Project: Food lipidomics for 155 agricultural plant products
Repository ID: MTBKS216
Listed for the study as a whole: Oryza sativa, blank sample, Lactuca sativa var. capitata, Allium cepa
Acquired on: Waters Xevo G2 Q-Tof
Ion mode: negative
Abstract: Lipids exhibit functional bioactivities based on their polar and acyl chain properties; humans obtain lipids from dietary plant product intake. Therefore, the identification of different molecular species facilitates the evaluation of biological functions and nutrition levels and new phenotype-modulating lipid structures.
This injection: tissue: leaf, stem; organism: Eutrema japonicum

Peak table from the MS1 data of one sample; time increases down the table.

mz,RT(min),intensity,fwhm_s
859.545,3.11,3.7e2,2
299.865,3.11,1.8e2,3
322.720,3.11,5.5e2,2
195.812,3.11,5.2e2,12
121.038,3.11,1.9e2,2
134.036,3.11,1.6e2,2
221.840,3.12,6.1e2,4
191.024,3.12,3.7e2,1
832.524,3.12,3.7e2,3
162.839,3.12,2.5e2,3
133.016,3.12,2.4e2,2
144.882,3.12,2.3e2,8
109.040,3.12,5.4e2,6
1116.599,3.12,4.9e2,2
199.803,3.12,5.7e2,3
816.531,3.12,2.9e2,1
834.395,3.13,5.9e2,3
299.198,3.13,2.9e2,3
261.889,3.13,2.6e2,3
723.447,3.13,2.0e2,2
835.412,3.13,3.3e2,2
833.446,3.13,2.4e2,4
725.464,3.13,1.6e2,2
744.473,3.14,5.4e2,2
811.461,3.14,3.6e2,3
136.050,3.14,1.8e2,4
223.842,3.14,1.7e2,4
817.546,3.14,1.7e2,2
878.574,3.14,1.5e2,3
854.429,3.14,1.5e2,2
695.472,3.16,2.0e2,4
819.430,3.16,5.7e2,2
121.041,3.16,3.0e2,3
858.552,3.16,2.8e2,6
322.716,3.16,2.7e2,3
118.925,3.16,1.6e2,3
745.484,3.17,6.2e2,2
728.479,3.17,2.4e2,2
148.053,3.17,2.0e2,8
636.416,3.18,1.9e2,2
255.821,3.18,1.8e2,2
199.806,3.19,3.1e2,3
770.497,3.19,2.8e2,6
922.460,3.19,2.3e2,4
786.513,3.20,4.5e2,6
695.460,3.20,3.8e2,8
907.468,3.20,2.0e2,2
835.542,3.21,6.1e2,4
697.457,3.21,3.4e2,5
818.536,3.23,4.7e2,7
159.975,3.23,3.0e2,4
818.555,3.24,4.4e2,6
134.036,3.24,2.8e2,6
299.201,3.24,2.4e2,6
320.712,3.25,4.3e2,5
599.391,3.28,5.6e2,4
992.563,3.28,5.1e2,4
322.709,3.28,2.2e2,8
1021.564,3.29,5.4e2,4
861.560,3.29,2.8e2,7
148.048,3.29,2.7e2,5
804.461,3.31,5.4e2,4
778.485,3.31,4.6e2,8
665.426,3.31,2.7e2,3
191.020,3.31,2.1e2,9
616.461,3.31,1.9e2,2
834.459,3.31,1.4e2,3
779.463,3.32,3.5e2,6
837.426,3.32,1.9e2,4
865.405,3.32,7.0e2,5
109.043,3.33,2.9e2,6
820.544,3.33,1.6e2,4
863.436,3.34,5.4e2,3
142.882,3.34,2.1e2,10
318.718,3.34,2.0e2,6
739.459,3.36,5.6e2,5
707.442,3.36,4.9e2,6
191.017,3.36,3.0e2,7
740.448,3.36,2.3e2,5
106.039,3.36,1.8e2,5
727.465,3.36,1.7e2,5
823.430,3.37,1.5e2,3
780.466,3.38,2.4e2,7
121.039,3.39,2.5e2,13
635.450,3.40,5.8e2,3
830.503,3.40,3.2e2,3
715.466,3.42,6.9e2,4
574.451,3.42,2.7e2,4
695.454,3.43,1.9e2,3
924.488,3.43,5.0e2,3
199.803,3.43,3.3e2,2
101.935,3.43,2.7e2,2
142.880,3.43,2.2e2,4
782.467,3.44,3.4e2,2
159.977,3.44,2.8e2,6
322.711,3.44,2.4e2,4
789.468,3.45,4.5e2,2
751.463,3.45,4.2e2,3
148.051,3.45,2.2e2,4
109.039,3.45,6.0e2,3
